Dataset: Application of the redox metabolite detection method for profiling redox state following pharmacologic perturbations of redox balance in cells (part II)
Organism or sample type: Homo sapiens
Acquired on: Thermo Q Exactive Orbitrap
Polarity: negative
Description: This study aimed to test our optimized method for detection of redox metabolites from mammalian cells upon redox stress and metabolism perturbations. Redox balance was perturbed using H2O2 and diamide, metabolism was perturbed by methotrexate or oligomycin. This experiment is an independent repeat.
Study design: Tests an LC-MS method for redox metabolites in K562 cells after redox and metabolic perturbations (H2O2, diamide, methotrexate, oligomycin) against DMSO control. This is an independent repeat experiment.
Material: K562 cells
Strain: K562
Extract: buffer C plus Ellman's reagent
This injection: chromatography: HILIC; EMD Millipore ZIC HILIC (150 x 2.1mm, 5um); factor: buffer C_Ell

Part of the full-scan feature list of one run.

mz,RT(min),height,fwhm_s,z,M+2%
91.022,0.26,1.2e6,27,-,-
94.981,0.48,1.5e6,40,-,-
91.022,0.61,1.2e6,15,-,-
166.054,0.68,1.4e6,12,-,-
116.929,0.86,5.9e6,15,-,-
91.022,0.90,1.2e6,27,-,-
116.929,1.04,4.3e6,36,-,-
166.054,1.30,1.4e6,32,-,-
166.054,1.48,1.4e6,17,-,-
747.521,1.62,2.0e6,11,1,21
789.520,1.66,2.8e7,11,1,15
803.500,1.66,1.3e7,11,1,15
573.381,1.66,1.1e7,9,1,8
773.526,1.66,3.6e6,9,1,-
273.127,1.66,3.6e6,11,2,-
687.452,1.66,2.2e6,9,1,9
701.431,1.66,1.9e6,11,1,17
243.124,1.66,1.4e6,7,1,-
587.360,1.68,6.7e6,9,1,9
820.575,1.69,1.1e7,34,1,14
792.545,1.69,5.8e6,21,1,21
846.593,1.69,4.0e6,26,1,23
818.560,1.69,3.2e6,21,1,-
775.504,1.69,1.3e6,11,1,-
283.264,1.71,6.8e6,12,1,2
281.249,1.71,3.3e6,15,1,-
309.174,1.71,1.9e6,9,1,85
353.201,1.71,1.2e6,11,1,6
255.233,1.73,1.6e7,12,1,2
265.148,1.73,5.6e6,10,1,5
374.246,1.73,5.4e6,11,1,3
298.943,1.73,4.6e6,7,1,5
766.528,1.73,1.8e6,21,1,-
349.009,1.76,1.3e6,8,1,-
253.217,1.76,1.3e6,9,1,-
226.018,1.78,2.3e7,9,1,5
422.997,1.80,1.7e8,9,1,8
379.007,1.80,1.3e8,9,1,8
408.981,1.80,7.6e7,8,1,10
364.991,1.80,6.6e7,8,1,10
333.014,1.80,2.6e7,9,1,8
153.997,1.80,2.4e7,11,1,5
350.976,1.80,2.0e7,11,1,9
318.998,1.80,1.7e7,8,1,14
306.986,1.80,1.3e7,11,1,8
212.002,1.80,9.7e6,11,1,4
242.013,1.80,9.6e6,9,1,5
291.003,1.80,3.4e6,8,1,7
347.035,1.80,3.2e6,8,1,-
832.988,1.80,3.1e6,8,1,29
847.006,1.80,2.5e6,8,1,17
205.160,1.80,2.5e6,15,1,-
454.969,1.80,2.4e6,8,1,8
275.008,1.80,2.4e6,9,1,13
227.202,1.80,2.4e6,10,1,-
152.989,1.80,2.2e6,15,-,-
763.566,1.80,1.6e6,34,1,-
332.006,1.80,1.5e6,9,-,-
391.025,1.80,1.2e6,8,1,101
317.990,1.80,1.2e6,8,-,-
227.997,1.82,4.0e6,9,1,5
169.992,1.84,1.7e6,15,-,-
199.170,1.84,1.3e6,11,-,-
440.953,1.84,1.2e6,8,1,22
582.343,1.84,1.1e6,11,1,-
456.973,1.87,1.1e6,11,1,34
547.963,1.89,8.2e6,9,1,44
556.327,1.93,1.8e6,16,1,-
157.124,1.94,3.4e6,11,1,-
91.022,1.94,1.4e6,60,-,-
171.139,1.98,1.0e7,11,1,-
165.041,1.98,1.4e6,13,-,-
333.108,1.98,1.3e6,10,-,-
229.959,2.00,1.7e6,9,-,-
192.049,2.01,3.5e8,8,1,5
333.092,2.01,3.3e8,8,1,4
289.102,2.01,8.6e7,8,1,4
667.192,2.01,1.5e7,8,1,12
74.007,2.01,3.5e6,8,-,-
117.035,2.01,2.6e6,8,-,-
255.114,2.01,2.2e6,9,1,-
193.048,2.01,1.8e6,8,-,-
171.060,2.01,1.7e6,8,-,-
417.074,2.01,1.6e6,8,1,-
158.061,2.01,1.1e6,8,-,-
143.108,2.05,2.9e6,11,-,-
448.307,2.07,1.2e6,11,1,3
307.112,2.08,5.3e6,9,1,5
214.018,2.12,1.9e6,9,-,-
129.092,2.15,1.7e6,9,-,-
94.981,2.15,1.6e6,81,-,-
152.989,2.15,1.4e6,11,-,-
187.007,2.19,3.4e6,9,1,4
255.114,2.21,1.5e6,6,-,-
262.579,2.23,3.1e6,6,2,-
115.077,2.23,2.1e6,6,1,-
526.166,2.25,5.2e6,5,1,4
289.119,2.25,1.5e6,5,1,-
129.056,2.26,4.1e7,17,1,-
236.093,2.26,1.1e6,6,1,-
202.109,2.30,2.1e6,22,1,-
155.986,2.33,2.8e7,13,1,32
199.976,2.33,5.7e6,13,1,36
125.988,2.33,4.4e6,13,1,33
161.036,2.37,1.8e6,15,1,-
115.076,2.37,1.3e6,17,-,-
91.022,2.37,1.1e6,13,-,-
130.059,2.41,1.8e6,9,-,-
91.022,2.55,1.3e6,6,-,-
134.047,2.66,2.8e6,9,-,-
192.067,2.69,6.5e6,17,1,-
371.060,2.69,2.0e6,13,1,4
261.937,2.75,2.1e6,12,1,-
170.002,2.77,1.1e7,13,1,34
134.047,2.77,5.6e6,13,1,-
115.040,2.84,3.6e6,13,1,-
120.999,2.87,8.0e6,32,1,5
178.992,2.91,4.1e7,88,1,4
148.994,2.91,2.2e7,92,1,4
222.982,2.91,9.2e6,62,1,-
193.008,2.91,6.9e6,103,-,-
446.972,2.91,6.3e6,58,-,-
147.020,2.91,1.3e6,82,1,-
178.051,2.95,8.2e6,13,1,-
190.054,2.95,1.8e6,17,1,-
353.049,3.20,3.1e7,14,1,4
94.981,3.20,1.6e6,24,-,-
447.975,3.20,1.1e6,58,-,-
381.970,3.25,1.9e6,20,-,-
152.971,3.27,1.1e6,30,1,-
458.909,3.31,2.1e7,24,1,16
122.991,3.38,2.4e6,9,-,-
365.975,3.41,1.2e7,18,1,9
110.991,3.41,5.5e6,9,-,-
274.984,3.41,2.6e6,18,-,-
107.991,3.45,3.6e6,11,-,-
170.010,3.45,1.8e6,15,-,-
124.991,3.45,1.3e6,11,-,-
307.112,3.47,3.1e6,29,1,4
410.961,3.49,2.5e7,17,1,8
87.045,3.49,1.1e6,19,-,-
319.970,3.52,6.2e6,18,1,8
228.127,3.52,1.7e6,31,-,-
136.004,3.56,2.5e6,11,-,-
168.067,3.59,3.8e6,13,1,-
526.863,3.59,1.2e6,23,-,-
107.991,3.63,1.1e7,13,-,-
854.887,3.63,2.3e6,21,1,-
876.869,3.63,1.4e6,19,1,31
110.991,3.66,1.8e7,15,-,-
429.936,3.66,7.9e6,26,-,-
426.968,3.66,2.9e6,26,-,-
123.009,3.66,2.7e6,28,-,-
91.022,3.66,1.4e6,58,-,-
114.968,3.66,1.4e6,26,-,-
426.976,3.66,1.1e6,20,-,-
292.965,3.70,1.5e7,25,1,12
338.958,3.70,9.2e6,24,1,13
136.004,3.70,3.5e6,17,-,-
382.948,3.70,3.1e6,28,-,-
185.960,3.70,2.1e6,26,-,-
229.954,3.70,2.1e6,18,-,-
430.928,3.70,2.1e6,24,-,-
261.959,3.70,1.3e6,27,1,-
139.963,3.70,1.1e6,21,-,-
426.938,3.72,4.0e8,26,1,12
184.961,3.73,1.5e8,28,1,9
154.963,3.73,5.5e7,28,1,9
126.968,3.73,2.2e7,23,1,10
289.954,3.73,4.5e6,26,-,-
230.947,3.73,3.5e6,28,-,-
82.996,3.73,3.1e6,30,-,-
291.957,3.73,2.0e6,26,-,-
138.968,3.73,1.3e6,26,-,-
426.913,3.75,2.2e6,24,-,-
142.963,3.77,3.9e6,26,-,-
135.986,3.77,3.4e6,30,-,-
170.958,3.77,1.8e6,23,-,-
129.019,3.77,1.8e6,8,-,-
212.965,3.77,1.6e6,21,-,-
153.988,3.77,1.1e6,19,-,-
228.951,3.80,3.9e7,18,-,-
289.102,3.80,3.3e6,22,-,-
822.913,3.84,4.6e6,19,1,35
122.991,3.88,2.9e7,26,-,-
140.982,3.88,4.3e6,8,-,-
110.991,3.91,2.7e7,15,-,-
494.891,3.91,1.4e6,20,-,-
262.983,3.95,1.8e6,8,-,-
395.052,3.95,1.7e6,8,-,-
395.015,3.95,1.5e6,19,-,-
112.987,3.98,1.4e6,28,-,-
140.990,3.98,1.3e6,11,-,-
257.956,4.02,1.8e6,8,-,-
138.986,4.05,3.4e8,15,-,-
812.924,4.05,3.1e6,19,-,-
258.095,4.05,2.6e6,19,-,-
185.969,4.05,2.5e6,17,-,-
258.011,4.05,1.6e6,15,-,-
416.947,4.05,1.4e6,20,-,-
306.967,4.05,1.2e6,11,-,-
197.977,4.09,3.1e6,8,-,-
394.755,4.11,1.5e6,20,-,-
152.989,4.12,2.1e8,36,-,-
174.984,4.12,2.7e6,15,-,-
795.941,4.12,1.8e6,13,-,-
229.016,4.12,1.8e6,8,-,-
258.032,4.12,1.7e6,16,-,-
261.989,4.12,1.6e6,4,-,-
243.985,4.14,2.4e6,13,-,-
201.021,4.16,3.9e6,49,-,-
258.024,4.16,1.9e6,8,-,-
226.008,4.16,1.8e6,9,-,-
228.008,4.16,1.5e6,8,-,-
262.977,4.16,1.5e6,6,-,-
110.991,4.19,4.3e7,17,1,-
162.002,4.19,5.1e6,47,-,-
178.051,4.19,3.1e6,13,-,-
140.990,4.19,2.2e6,19,-,-
399.959,4.19,1.5e6,17,-,-
214.987,4.23,3.6e6,53,-,-
94.996,4.23,3.6e6,32,-,-
206.990,4.23,1.9e6,11,-,-
88.105,4.23,1.8e6,13,-,-
395.179,4.23,1.6e6,18,-,-
233.982,4.26,1.0e7,45,-,-
168.984,4.26,3.2e6,55,-,-
174.984,4.26,3.0e6,19,-,-
87.996,4.26,2.0e6,25,-,-
135.986,4.30,5.4e6,47,-,-
228.979,4.30,3.9e6,15,-,-
123.986,4.30,3.3e6,45,-,-
258.008,4.30,3.3e6,18,-,-
212.984,4.30,2.5e6,28,-,-
168.046,4.30,2.4e6,8,-,-
394.923,4.30,2.1e6,15,-,-
229.998,4.30,1.9e6,11,-,-
231.995,4.30,1.8e6,7,-,-
241.974,4.30,1.8e6,13,-,-
259.966,4.30,1.2e6,8,-,-
257.945,4.30,1.1e6,6,-,-
110.991,4.33,4.9e7,11,-,-
171.988,4.33,6.8e6,47,-,-
201.992,4.33,5.4e6,42,-,-
87.996,4.33,3.1e6,34,-,-
262.989,4.33,2.9e6,13,-,-
258.031,4.33,2.9e6,7,-,-
200.013,4.33,2.5e6,40,-,-
259.963,4.33,1.8e6,11,-,-
78.906,4.33,1.7e6,55,-,-
395.995,4.33,1.7e6,23,-,-
260.988,4.35,2.8e7,48,-,-
261.532,4.35,1.9e6,49,-,-
262.977,4.35,1.8e6,8,-,-
229.987,4.37,3.6e8,50,-,-
273.976,4.37,7.1e7,48,-,-
257.993,4.37,2.2e7,44,-,-
258.000,4.37,1.1e7,45,-,-
305.970,4.37,7.1e6,13,-,-
245.982,4.37,5.8e6,45,-,-
232.993,4.37,4.1e6,36,-,-
198.002,4.37,4.1e6,45,-,-
173.007,4.37,3.4e6,25,-,-
164.989,4.37,3.3e6,49,-,-
306.967,4.37,2.2e6,28,-,-
196.979,4.41,4.2e7,51,-,-
203.995,4.41,1.1e7,42,-,-
170.995,4.41,1.0e7,51,-,-
204.979,4.41,7.9e6,47,-,-
174.002,4.41,4.1e6,45,-,-
259.970,4.41,3.1e6,31,-,-
395.008,4.41,3.0e6,25,-,-
112.987,4.41,2.6e6,15,-,-
257.875,4.41,2.1e6,8,-,-
395.054,4.41,2.0e6,17,-,-
234.985,4.41,1.2e6,11,-,-
256.974,4.42,3.3e6,38,-,-
308.981,4.44,2.8e7,44,-,-
124.994,4.44,9.8e6,76,-,-
151.981,4.44,6.1e6,51,-,-
243.985,4.44,3.0e6,24,-,-
258.028,4.44,3.0e6,11,-,-
258.016,4.44,2.4e6,12,-,-
259.977,4.48,3.3e8,48,1,-
110.991,4.48,5.5e7,13,-,-
232.974,4.48,2.4e7,46,-,-
227.005,4.48,2.4e7,48,-,-
153.993,4.48,1.7e7,68,-,-
351.979,4.48,1.2e7,47,1,-
244.973,4.48,1.1e7,37,-,-
275.973,4.48,6.1e6,48,-,-
177.979,4.48,4.7e6,51,-,-
98.743,4.48,4.5e6,55,-,-
258.092,4.48,4.3e6,21,-,-
154.963,4.48,2.4e6,23,-,-
228.996,4.48,2.3e6,5,-,-
261.989,4.48,2.1e6,22,-,-
790.942,4.51,3.7e8,38,-,-
275.979,4.51,7.9e7,48,1,10
200.018,4.51,3.0e7,47,-,-
242.982,4.51,2.1e7,49,-,-
213.992,4.51,1.9e7,49,-,-
154.985,4.51,1.3e7,55,-,-
87.883,4.51,9.1e6,38,-,-
199.983,4.51,5.6e6,49,-,-
309.985,4.51,4.0e6,41,-,-
87.996,4.51,3.9e6,19,-,-
212.984,4.51,2.4e6,11,-,-
395.175,4.51,2.2e6,13,-,-
88.105,4.51,1.9e6,23,-,-
188.984,4.51,1.9e6,8,-,-
394.966,4.53,2.7e9,52,1,-
397.964,4.53,3.8e7,49,-,-
307.989,4.53,3.6e7,47,-,-
232.986,4.53,5.0e6,33,-,-
258.985,4.55,4.9e8,48,-,-
139.989,4.55,3.2e7,49,-,-
230.981,4.55,1.1e7,36,-,-
304.978,4.55,8.4e6,42,-,-
171.015,4.55,6.3e6,45,-,-
261.996,4.55,4.5e6,24,-,-
124.987,4.55,4.1e6,32,-,-
106.996,4.55,3.8e6,25,-,-
138.992,4.55,3.3e6,25,-,-
233.977,4.55,2.4e6,11,-,-
394.756,4.55,2.3e6,19,-,-
176.984,4.55,2.2e6,13,-,-
120.999,4.55,2.1e6,13,-,-
301.011,4.55,2.0e6,15,-,-
229.998,4.55,2.0e6,8,-,-
231.990,4.57,3.2e7,47,-,-
394.987,4.57,1.3e7,17,-,-
257.959,4.57,5.2e6,25,-,-
197.987,4.58,1.3e8,49,1,-
169.992,4.58,1.3e8,49,-,-
791.945,4.58,1.3e8,38,1,20
350.976,4.58,8.0e7,47,-,-
205.987,4.58,1.4e7,49,-,-
352.971,4.58,8.9e6,37,-,-
261.973,4.58,8.1e6,33,-,-
225.997,4.58,4.9e6,18,-,-
201.002,4.58,4.7e6,42,-,-
257.871,4.58,4.3e6,17,-,-
87.009,4.58,4.2e6,23,-,-
308.990,4.58,3.9e6,45,-,-
153.989,4.58,2.2e6,13,-,-
257.982,4.62,3.6e9,48,-,-
138.986,4.62,4.9e8,40,-,-
259.984,4.62,3.1e8,48,-,-
306.986,4.62,3.0e8,48,-,-
152.989,4.62,2.7e8,36,-,-
153.997,4.62,1.3e8,51,1,5
122.991,4.62,6.6e7,15,1,-
303.975,4.62,5.8e7,46,-,-
230.990,4.62,4.7e7,47,-,-
231.982,4.62,3.5e7,45,-,-
394.939,4.62,1.7e7,53,-,-
138.020,4.62,1.7e7,49,-,-
107.991,4.62,1.6e7,59,-,-
394.944,4.62,1.5e7,45,-,-
87.885,4.62,1.3e7,38,-,-
172.023,4.62,1.3e7,45,-,-
215.995,4.62,7.6e6,47,-,-
394.931,4.62,5.9e6,30,-,-
398.968,4.62,5.3e6,24,-,-
229.959,4.62,5.3e6,13,-,-
321.985,4.62,4.4e6,24,-,-
134.007,4.62,4.2e6,17,-,-
395.008,4.62,3.5e6,14,-,-
241.974,4.62,3.3e6,4,-,-
212.018,4.62,3.2e6,36,-,-
234.969,4.62,2.9e6,12,-,-
229.016,4.62,2.7e6,18,-,-
154.994,4.62,2.6e6,8,-,-
398.956,4.64,5.0e6,33,-,-
395.995,4.64,1.7e6,13,-,-
257.996,4.65,2.9e7,48,-,-
199.010,4.65,2.0e7,49,-,-
274.980,4.65,1.0e7,48,-,-
257.963,4.65,9.3e6,40,-,-
216.979,4.65,7.3e6,47,-,-
197.481,4.65,4.8e6,11,-,-
139.985,4.65,4.6e6,42,-,-
168.984,4.65,4.3e6,15,-,-
168.046,4.65,3.4e6,15,-,-
226.008,4.65,3.3e6,12,-,-
214.995,4.65,2.7e6,25,-,-
228.996,4.65,2.1e6,6,-,-
153.989,4.65,1.9e6,13,-,-
286.972,4.65,1.8e6,11,-,-
305.978,4.65,1.6e6,11,-,-
396.960,4.67,2.1e8,53,-,-
395.941,4.67,1.6e6,11,-,-
260.992,4.69,2.7e7,42,-,-
261.980,4.69,2.5e7,47,1,-
140.982,4.69,2.2e7,49,-,-
276.988,4.69,1.1e7,13,-,-
217.987,4.69,6.8e6,49,-,-
257.935,4.69,2.9e6,8,-,-
94.996,4.69,2.6e6,8,-,-
